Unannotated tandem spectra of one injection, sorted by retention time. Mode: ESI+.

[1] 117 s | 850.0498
137.9956|0.09
164.9554|0.12
175.9889|0.09
185.0043|0.08
227.9226|0.08
228.9127|0.10
229.0264|0.08
247.0099|0.10
268.0094|0.08
299.9258|0.08
328.9782|0.08
346.9612|0.10
408.8610|0.08
523.9728|0.11
543.9501|0.11
584.9452|0.10
635.8029|0.10
636.9565|0.09
675.9849|0.44
804.3239|0.08
808.0073|1.00
809.0089|0.23

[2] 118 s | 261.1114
85.0458|0.14
86.9800|0.20
87.0293|0.15
99.0668|0.18
120.0764|0.15
132.0615|0.15
140.1052|0.19
145.0526|0.15
159.9507|0.18
162.0188|0.17
173.0019|0.13
177.0054|0.15
189.0120|0.20
190.9612|0.16
202.9836|0.15
205.8828|0.19
206.9924|0.18
207.0529|0.16
214.1488|0.46
225.0318|0.19
232.1559|0.18
261.1117|1.00

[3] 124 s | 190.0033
77.0348|0.11
84.9588|1.00
85.9656|0.10
86.9525|0.11
86.9905|0.11
101.9620|0.11
102.9680|0.18
105.0364|0.11
116.9640|0.11
118.9490|0.17
120.0822|0.12
126.0494|0.10
130.9407|0.10
141.0941|0.16
143.9955|0.32
146.9916|0.13
155.1078|0.17
162.9676|0.20
163.0043|0.14
165.9608|0.11
167.0248|0.12
170.9660|0.26

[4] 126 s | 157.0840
81.0635|0.12
84.0164|0.15
87.0423|0.12
93.0200|0.12
96.0457|0.15
98.0292|0.12
99.0111|0.10
106.9888|0.12
109.1034|0.14
110.0597|0.12
111.9743|0.12
123.0809|0.09
125.8756|0.06
132.9571|0.09
137.0083|0.11
139.9680|0.07
141.0916|0.10
145.9685|0.11
146.0320|0.13
146.9634|0.16
157.0843|1.00

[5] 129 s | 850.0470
149.9550|0.08
164.9586|0.15
167.9392|0.08
226.9669|0.06
231.0896|0.07
245.9358|0.13
245.9523|0.11
246.9265|0.08
283.7914|0.08
299.9278|0.17
339.9388|0.12
346.9882|0.09
477.4767|0.07
543.9629|0.13
635.9218|0.11
655.9774|0.08
675.9774|0.17
714.8450|0.08
722.8488|0.07
780.1676|0.07
808.0070|1.00
809.0106|0.25

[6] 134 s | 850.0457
185.9484|0.10
208.9310|0.08
227.9223|0.05
228.9122|0.14
237.9629|0.06
245.9380|0.16
246.9436|0.06
248.9129|0.08
279.9353|0.05
293.9215|0.05
297.9363|0.08
351.0133|0.05
356.0300|0.05
400.0167|0.06
460.9595|0.06
477.1301|0.06
563.9683|0.10
583.9780|0.08
676.9844|0.06
808.0084|1.00
809.0001|0.27
850.0504|0.06

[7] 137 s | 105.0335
93.0163|0.08
105.0333|1.00

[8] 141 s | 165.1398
84.9587|0.64
90.9477|0.12
105.0300|0.13
106.0382|0.12
109.0753|0.45
110.0632|0.17
115.9981|0.14
116.9539|0.15
117.9578|0.11
118.9411|0.15
119.0385|0.17
120.0405|0.07
123.0763|0.17
125.0598|0.05
130.9668|0.15
131.0714|0.14
136.9536|0.07
143.9865|0.13
148.0756|0.11
149.0560|0.09
162.0058|0.25
165.1411|1.00

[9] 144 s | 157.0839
83.0482|0.06
99.0804|0.04
103.9409|0.06
116.9416|0.05
123.0201|0.11
127.0683|0.06
134.9745|0.08
135.0085|0.04
139.0749|0.05
139.9630|0.04
140.1112|0.05
143.0440|0.08
157.0852|1.00

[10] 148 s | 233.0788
80.0547|0.09
82.0657|0.14
84.9596|0.23
86.0979|0.11
87.9452|0.08
93.0316|0.09
114.0560|0.11
118.0840|0.08
125.9883|0.10
133.0682|0.09
141.0231|0.12
142.1233|0.08
147.0285|0.09
153.0002|0.08
153.0911|0.13
156.1047|0.17
159.0320|0.08
179.0665|0.08
193.0094|0.12
200.0695|0.12
214.1036|0.10
233.0804|1.00

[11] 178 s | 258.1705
86.0594|0.18
93.0721|0.06
95.0487|0.08
95.0844|0.09
99.0790|0.06
105.0320|0.06
113.1006|0.05
123.9914|0.05
151.0694|0.05
151.1256|0.05
154.1219|0.07
161.0511|0.05
170.1074|0.05
181.0525|0.07
198.1525|0.08
210.1521|0.08
222.1465|0.15
223.1575|0.07
239.1551|0.05
240.1631|0.08
250.1679|0.06
258.1685|1.00

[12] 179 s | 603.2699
153.0225|0.08
165.0223|0.03
171.0322|0.06
191.0373|0.04
209.0490|0.20
227.0602|0.39
228.0624|0.04
245.0702|0.51
246.0745|0.05
263.0818|0.40
264.0826|0.03
415.1652|1.00
416.1675|0.20
417.1712|0.04
433.1740|0.04

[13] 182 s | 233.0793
77.0389|0.27
81.0696|0.14
83.0503|0.14
83.0844|0.15
97.0626|0.24
114.0455|0.16
117.0484|0.14
118.0371|0.18
125.1007|0.17
147.1204|0.14
148.0523|0.15
151.0072|0.14
151.0695|0.19
154.0803|0.15
162.0071|0.27
180.0183|0.15
185.0466|0.21
186.0439|0.18
202.0912|0.19
215.1156|0.21
226.1201|0.16
233.0816|1.00

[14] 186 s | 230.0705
77.0386|0.04
105.0334|1.00
106.0366|0.27
145.0181|0.07
147.9839|0.05
149.0601|0.40
150.0630|0.40
151.0670|0.04
160.9915|0.11
163.0280|0.08
179.0024|0.21
181.0376|0.04
197.0131|0.23
207.0553|0.11
215.0229|0.19
225.0667|0.10
230.0704|0.20

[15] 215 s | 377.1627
105.0349|0.07
160.9926|0.10
173.0516|0.03
179.0018|0.12
197.0145|0.10
197.0855|0.07
206.0874|0.07
215.0233|0.14
258.1019|1.00
259.1024|0.03
295.0905|0.04
313.0991|0.04

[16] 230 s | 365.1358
85.0284|0.04
105.0351|0.04
111.0807|0.04
125.1010|0.04
142.1268|0.04
163.0824|0.05
195.0601|0.04
210.1916|0.05
235.1020|0.05
243.0951|0.07
247.0810|0.05
249.1482|0.04
250.1017|0.05
262.1759|0.04
285.0437|0.05
295.1388|0.04
295.1903|0.04
331.2695|0.08
363.1794|0.04
363.2111|0.07
363.2671|0.06
365.1389|1.00

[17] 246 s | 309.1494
81.0676|0.23
133.0650|0.42
137.0618|0.61
147.0461|0.41
155.0813|0.32
162.0663|0.66
165.1265|0.28
167.0801|0.29
181.0981|0.24
185.0951|0.27
206.1140|0.30
218.0758|0.26
235.0721|0.27
244.0786|0.23
254.0756|0.28
267.0985|0.25
269.1537|0.27
275.2042|0.24
291.1929|0.30
293.2120|0.23
298.1349|0.26
309.1533|1.00

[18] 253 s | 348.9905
80.9728|0.14
98.9830|1.00
105.0321|0.18
116.9921|0.16
122.0944|0.18
139.0148|0.24
146.9396|0.14
157.0046|0.16
167.9544|0.16
171.0608|0.18
174.9966|0.15
176.9908|0.37
190.8718|0.21
195.0039|0.14
223.1150|0.16
253.1491|0.17
254.9922|0.23
272.9842|0.31
274.9791|0.18
305.1770|0.15
347.2232|0.14
347.2607|0.17

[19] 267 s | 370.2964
81.0339|0.07
85.0278|0.62
100.0746|0.09
117.0728|0.08
126.1034|0.07
147.0834|0.07
149.1358|0.08
160.9908|0.09
183.0341|0.08
183.0956|0.08
195.0692|0.08
233.0716|0.08
268.2664|0.11
269.2639|0.10
271.1619|0.09
307.1520|0.08
311.2179|0.30
313.0449|0.10
336.2843|0.12
350.1637|0.12
368.2783|0.09
370.2981|1.00

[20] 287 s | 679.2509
136.9217|0.04
149.0603|0.07
151.1104|0.05
178.9992|0.05
246.1244|0.03
283.0301|0.04
337.1057|0.68
338.1059|0.14
363.2142|0.04
365.1379|1.00
365.1884|0.03
365.2220|0.05
366.1409|0.17
367.1257|0.04
417.1775|0.03
521.3939|0.04
619.2219|0.07
621.2377|0.04
623.4572|0.03
635.2006|0.06
637.1846|0.05
677.1920|0.08

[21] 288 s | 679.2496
110.0977|0.05
133.0890|0.06
149.0608|0.08
153.1031|0.05
163.0768|0.07
163.1451|0.06
184.0000|0.05
197.0081|0.07
204.0989|0.05
263.2395|0.12
337.0620|0.06
337.1055|0.78
338.1080|0.23
339.1088|0.05
350.2810|0.05
365.1376|1.00
366.1389|0.24
469.0539|0.07
470.0440|0.06
488.2172|0.06
508.2860|0.05
619.2252|0.14

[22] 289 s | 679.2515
85.1013|0.05
109.1005|0.07
133.1006|0.05
149.0636|0.05
160.9942|0.05
165.1261|0.06
179.0048|0.07
245.2291|0.08
263.2327|0.08
264.2540|0.07
276.2012|0.05
285.1496|0.06
337.1073|0.95
338.1090|0.21
339.1191|0.05
355.2975|0.06
365.1364|1.00
366.1412|0.21
369.6789|0.05
619.2261|0.07
620.2093|0.07
641.3668|0.06

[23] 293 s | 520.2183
105.0326|0.14
119.0854|0.03
149.0608|1.00
150.0656|0.12
184.0739|0.12
193.0867|0.15
243.0380|0.04
293.1040|0.11
337.1290|0.09
338.1348|0.04
517.3041|0.03
518.3132|0.04

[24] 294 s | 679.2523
131.0915|0.07
149.0576|0.07
159.1158|0.06
165.0965|0.07
266.1782|0.07
277.1278|0.06
315.1816|0.08
337.1057|0.45
337.3017|0.06
338.0817|0.06
338.1174|0.07
364.2721|0.06
365.0830|0.06
365.1391|1.00
365.2234|0.17
366.1442|0.17
367.1415|0.15
371.2028|0.08
518.2820|0.08
637.3889|0.08
676.4305|0.13
677.4897|0.07

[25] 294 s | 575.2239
125.0719|0.04
137.1292|0.04
155.0878|0.05
158.9990|0.04
159.1147|0.06
181.0436|0.06
201.9744|0.04
222.1319|0.04
227.1255|0.14
235.1396|0.07
239.2029|0.08
261.1102|0.38
262.1152|0.08
282.0787|0.04
287.1729|0.05
319.0310|0.04
336.8648|0.06
337.1060|1.00
338.1063|0.10
365.1418|0.10
401.2807|0.05
480.7152|0.04

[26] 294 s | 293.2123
79.0523|0.06
83.0849|0.04
95.0494|0.08
99.0807|0.05
108.0544|0.08
109.1061|0.04
119.0842|0.07
125.0927|0.06
133.1001|0.09
135.0877|0.05
149.1329|0.08
151.0744|0.06
151.1102|0.11
161.0959|0.04
165.1290|0.11
186.0463|0.07
199.1602|0.06
247.2041|0.07
253.0519|0.05
272.2243|0.06
285.0572|0.07
293.2136|1.00

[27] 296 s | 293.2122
85.0639|0.07
95.0484|0.22
105.0363|0.07
109.0638|0.11
119.0878|0.07
124.0470|0.08
133.0182|0.09
145.1086|0.09
151.1136|0.45
186.0471|0.09
197.0053|0.10
197.9292|0.09
206.0300|0.07
219.0916|0.09
248.2033|0.08
251.2030|0.10
252.1459|0.08
254.1490|0.11
266.8681|0.08
267.0613|0.13
291.1888|0.14
293.2137|1.00

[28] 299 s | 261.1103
83.0503|0.07
86.0950|0.06
91.0534|0.04
99.0804|0.06
125.0153|0.09
127.1089|0.06
145.1009|0.05
147.0051|0.05
147.1075|0.06
156.9833|0.05
176.9841|0.05
178.0646|0.07
178.9958|0.06
180.9949|0.04
192.9533|0.06
201.0938|0.06
201.1859|0.04
203.7844|0.04
225.1291|0.05
246.0753|0.05
252.1543|0.06
261.1099|1.00

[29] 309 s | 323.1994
109.0050|0.09
137.0001|1.00
155.0105|0.19
168.0602|0.03
193.0653|0.07
211.0759|0.21
267.1394|0.13
321.2446|0.07
323.1971|0.06

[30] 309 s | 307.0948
80.0505|0.20
81.0692|0.33
83.0854|0.20
107.0687|0.19
149.0590|0.22
163.0666|0.30
164.0800|0.20
179.1032|0.30
180.9611|0.19
184.0694|0.28
205.0196|0.24
205.1565|0.28
207.0137|0.22
222.1358|0.20
231.1102|0.20
233.9204|0.22
268.1682|0.30
285.2855|0.20
287.1697|0.22
295.0434|0.20
305.1580|0.44
307.0925|1.00

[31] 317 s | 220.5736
77.0365|0.13
81.0325|0.12
86.0938|0.08
105.0330|1.00
106.0369|0.08
107.0419|0.07
108.9715|0.07
110.9501|0.06
153.9922|0.08
158.0571|0.07
160.9920|0.13
161.0976|0.07
161.9977|0.11
164.1535|0.06
168.9927|0.06
178.9965|0.15
184.0046|0.11
197.0111|0.30
202.1058|0.06
209.1460|0.06
215.0196|0.12
216.0266|0.08

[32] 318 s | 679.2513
337.1060|1.00
338.1098|0.23
365.1374|0.61
366.1392|0.09

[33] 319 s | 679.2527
149.0620|0.04
335.2124|0.03
337.1076|1.00
338.1108|0.19
339.1090|0.06
365.1375|0.68
366.1357|0.09
676.3966|0.04
676.9055|0.05
677.3889|0.05

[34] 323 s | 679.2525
319.1953|0.05
337.1059|0.66
338.1098|0.09
365.1374|1.00
366.1414|0.22
367.1422|0.03

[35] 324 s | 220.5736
81.0336|0.05
83.0842|0.04
95.0858|0.03
105.0331|1.00
106.0374|0.11
110.9528|0.05
115.0107|0.04
135.0410|0.04
136.9702|0.04
160.9900|0.05
161.1006|0.05
161.9920|0.03
163.0773|0.05
177.1544|0.04
179.0025|0.15
180.0023|0.03
197.0126|0.18
197.1269|0.04
197.9801|0.03
209.0619|0.04
215.0242|0.17
216.0285|0.03

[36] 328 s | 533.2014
105.0334|0.42
160.9908|0.11
163.0762|0.30
164.0798|0.04
179.0017|0.10
197.0126|0.08
215.0226|0.06
301.1097|0.19
362.1282|1.00
363.1303|0.09
381.1026|0.03
399.1120|0.06
503.1402|0.15
521.1485|0.05

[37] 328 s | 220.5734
77.0375|0.14
81.0389|0.04
91.0516|0.04
93.0324|0.03
105.0332|1.00
106.0344|0.14
132.9632|0.03
139.0822|0.04
150.9630|0.03
160.9933|0.07
163.0744|0.11
165.9945|0.08
179.0015|0.24
187.9933|0.03
197.0125|0.31
214.9896|0.04
215.0215|0.18
218.0768|0.04

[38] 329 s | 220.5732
81.0340|0.09
95.0530|0.03
105.0331|1.00
106.0388|0.13
160.9902|0.08
163.0790|0.20
179.0017|0.10
182.9970|0.03
197.0147|0.09
209.0640|0.04
215.0239|0.11

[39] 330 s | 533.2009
105.0333|0.42
106.0358|0.04
160.9906|0.11
163.0759|0.25
179.0024|0.09
197.0123|0.09
215.0236|0.08
301.1106|0.22
302.1131|0.03
362.1283|1.00
363.1317|0.08
399.1137|0.06
503.1384|0.11
504.1419|0.04
521.1522|0.07

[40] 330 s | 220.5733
81.0324|0.09
95.0472|0.07
104.9949|0.04
105.0331|1.00
106.0386|0.13
108.9764|0.05
112.9911|0.03
116.9995|0.05
137.0732|0.04
145.0768|0.04
151.0759|0.04
160.9891|0.13
163.0291|0.04
163.0769|0.26
163.9548|0.04
164.0810|0.08
179.0057|0.09
182.9728|0.04
197.0143|0.28
200.0583|0.05
215.0222|0.05
217.0185|0.04

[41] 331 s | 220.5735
77.0368|0.05
81.0318|0.04
84.9599|0.05
91.0546|0.04
95.0479|0.05
105.0321|1.00
106.0368|0.17
149.9892|0.05
152.0047|0.04
160.9889|0.14
163.0754|0.09
164.9951|0.05
177.1194|0.04
179.0004|0.17
184.0049|0.05
193.0076|0.04
197.0164|0.14
200.9836|0.06
209.0630|0.12
211.9778|0.04
215.0223|0.20
218.0722|0.11

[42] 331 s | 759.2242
89.0580|0.14
105.0327|0.18
121.0641|0.06
133.0856|0.18
160.9910|0.28
163.0763|0.23
163.1142|0.06
177.1126|0.10
179.0007|0.33
197.0121|0.26
215.0244|0.18
216.0290|0.07
221.1422|0.06
319.0479|0.06
365.1343|0.06
381.0997|0.10
399.1109|0.27
400.1142|0.08
417.0733|0.12
435.0877|1.00
436.0932|0.18
437.0868|0.36

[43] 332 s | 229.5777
77.0358|0.06
83.0858|0.07
97.0996|0.05
101.0245|0.07
105.0332|1.00
106.0316|0.05
110.0931|0.07
112.9902|0.05
139.9570|0.06
153.0686|0.09
160.9907|0.13
163.0696|0.05
178.9993|0.15
180.0076|0.05
181.9510|0.08
191.0596|0.08
197.0142|0.43
197.1308|0.10
209.0664|0.22
215.0221|0.39
217.1326|0.08
218.0732|0.27

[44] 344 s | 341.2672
83.0504|0.02
95.0517|0.02
105.0335|0.29
106.0395|0.03
119.9782|0.01
125.1253|0.02
139.1126|0.02
163.0775|0.44
163.1100|0.02
164.0806|0.04
177.0122|0.02
180.9851|0.02
240.1485|0.01
272.1145|0.01
277.2234|0.02
295.1178|0.01
299.0612|0.01
339.1116|0.02
339.2119|0.03
341.2670|1.00

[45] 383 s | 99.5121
76.9309|0.08
88.0031|0.36
89.0019|0.15
97.0098|1.00
98.0043|0.10

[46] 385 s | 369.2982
116.9743|0.07
140.9839|0.02
142.9826|0.03
157.0058|0.02
160.9910|0.03
163.0803|0.02
167.0089|0.05
169.0551|0.03
174.9901|0.03
177.0028|0.04
185.0107|0.03
280.1148|0.03
303.1515|0.09
306.1548|0.03
321.1573|0.04
323.1534|0.02
339.1708|0.13
341.1643|0.05
344.1692|0.03
367.1459|0.03
367.2573|0.03
369.2977|1.00

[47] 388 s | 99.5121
88.0030|0.24
92.9967|0.09
97.0079|1.00
98.0070|0.30

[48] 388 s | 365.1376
89.0582|0.03
99.1159|0.06
118.9684|0.03
120.0818|0.03
142.9988|0.05
148.9919|0.03
151.0953|0.11
161.0114|0.02
162.8926|0.03
171.0004|0.03
180.0823|0.04
225.0840|0.03
260.1994|0.03
303.1461|0.02
321.1512|0.03
325.1864|0.03
325.2133|0.02
334.1701|0.03
339.1668|0.07
340.1740|0.04
363.2920|0.03
365.1380|1.00

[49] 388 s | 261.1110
101.0570|0.09
115.9676|0.09
162.9889|0.06
178.9602|0.06
189.1272|0.09
190.9998|0.10
203.0821|0.13
206.9951|0.07
217.8853|0.07
221.9317|0.07
228.0930|0.10
233.0767|0.13
243.1574|0.10
244.2303|0.10
244.8832|0.07
256.0662|0.08
261.1123|1.00

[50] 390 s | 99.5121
78.9960|0.07
88.0046|0.97
97.0089|1.00
98.0114|0.11

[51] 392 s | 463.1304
133.0164|0.12
137.1324|0.22
191.0038|0.11
207.0337|0.17
208.0320|0.11
209.0077|0.26
223.0653|1.00
224.0619|0.16
225.0439|0.50
226.0461|0.16
227.0386|0.15
267.0023|0.21
281.0533|0.19
283.0247|0.19
285.0128|0.11
299.0610|0.56
300.0638|0.18
355.0721|0.27
427.3587|0.15
429.3497|0.18
433.1880|0.11
461.3625|0.13

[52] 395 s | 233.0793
105.0317|0.10
114.9580|0.17
115.9762|0.13
119.9536|0.11
152.9414|0.09
176.9184|0.16
189.9836|0.13
199.9819|0.11
209.0421|0.21
233.0795|1.00

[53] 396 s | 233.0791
76.9325|0.14
77.0361|0.12
119.9556|0.05
129.9585|0.06
139.9692|0.14
145.0169|0.08
155.9672|0.11
160.9439|0.06
191.1032|0.15
199.0903|0.12
207.0059|0.12
220.1391|0.11
233.0817|1.00

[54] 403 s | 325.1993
83.0841|0.04
91.0609|0.05
107.0846|0.04
113.0272|0.05
125.0361|0.04
133.0963|0.06
168.9430|0.03
179.1432|0.07
187.0844|0.05
187.8990|0.06
193.1987|0.06
194.8673|0.05
210.8938|0.06
227.0311|0.03
247.2393|0.03
261.8954|0.03
268.2948|0.02
292.2914|0.02
323.1811|0.06
325.2000|1.00

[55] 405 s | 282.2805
81.0692|0.11
82.0778|0.14
85.0298|0.14
93.0711|0.12
97.1005|0.22
99.1166|0.11
100.0757|0.21
109.0644|0.12
125.1307|0.14
149.1329|0.16
158.9527|0.11
163.1485|0.11
165.1251|0.18
170.1556|0.15
172.0718|0.11
203.1852|0.10
230.8816|0.10
243.8869|0.11
247.2437|0.22
261.9048|0.19
265.2554|0.11
282.2822|1.00

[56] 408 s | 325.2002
83.0831|0.06
84.0876|0.07
105.0383|0.07
109.1007|0.08
111.0016|0.06
123.0426|0.14
131.9363|0.08
141.1263|0.06
170.1131|0.06
181.0507|0.06
207.1382|0.07
230.8696|0.06
232.1056|0.07
261.8881|0.07
269.1530|0.07
279.1772|0.07
279.9037|0.12
284.9140|0.07
304.9335|0.06
309.2974|0.06
323.2615|0.18
325.1959|1.00

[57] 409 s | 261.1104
81.0710|0.09
97.0637|0.05
99.0465|0.07
107.0863|0.08
117.0092|0.08
120.9833|0.07
121.1059|0.05
123.1180|0.06
129.0498|0.08
133.9749|0.05
142.0638|0.05
158.9948|0.05
161.0131|0.10
161.0822|0.07
161.1311|0.08
170.0131|0.06
207.2405|0.10
219.0538|0.06
219.2075|0.07
244.1246|0.08
258.8895|0.05
261.1124|1.00

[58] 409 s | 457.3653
85.1021|0.75
93.0698|0.32
95.0887|0.34
101.0407|0.25
109.0646|0.38
125.0884|0.25
133.1002|0.39
135.1193|0.62
144.0878|0.34
145.1006|0.29
149.1337|0.24
187.1445|0.44
190.1697|0.24
193.1602|0.32
203.0047|0.29
243.2099|0.34
261.2201|0.24
379.9100|0.29
421.3485|1.00
422.3515|0.45
439.3642|0.78
455.3520|0.88

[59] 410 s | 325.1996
83.0073|0.08
83.0472|0.07
83.0864|0.16
95.0840|0.08
115.9694|0.10
150.1360|0.12
177.0890|0.08
179.0688|0.09
184.9987|0.08
193.1627|0.10
194.8828|0.09
205.1951|0.11
212.8797|0.10
215.9008|0.08
217.8727|0.11
227.0411|0.08
229.0342|0.07
241.0714|0.08
261.8952|0.09
289.3001|0.13
300.6934|0.08
325.1981|1.00

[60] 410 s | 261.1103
83.0865|0.08
91.0516|0.09
99.0426|0.12
105.0724|0.11
109.1028|0.10
111.0432|0.13
123.1166|0.08
132.9806|0.09
133.9728|0.09
149.1110|0.08
172.9910|0.08
175.1430|0.09
177.1676|0.08
179.0011|0.09
193.1017|0.09
201.1564|0.10
229.2000|0.09
232.0621|0.07
233.0362|0.07
245.2274|0.26
252.9873|0.09
261.1128|1.00

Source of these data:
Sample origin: Homo sapiens
Acquired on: maXis
Preparation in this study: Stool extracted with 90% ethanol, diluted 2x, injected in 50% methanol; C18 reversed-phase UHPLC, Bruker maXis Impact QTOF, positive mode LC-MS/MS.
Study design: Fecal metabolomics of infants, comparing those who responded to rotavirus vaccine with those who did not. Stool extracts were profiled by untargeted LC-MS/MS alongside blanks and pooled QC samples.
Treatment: antibiotic use: <1 week
Material: stool
Cesarean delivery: Yes
Clinical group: rotavirus vaccine responder
Extract: 90% ethanol
Data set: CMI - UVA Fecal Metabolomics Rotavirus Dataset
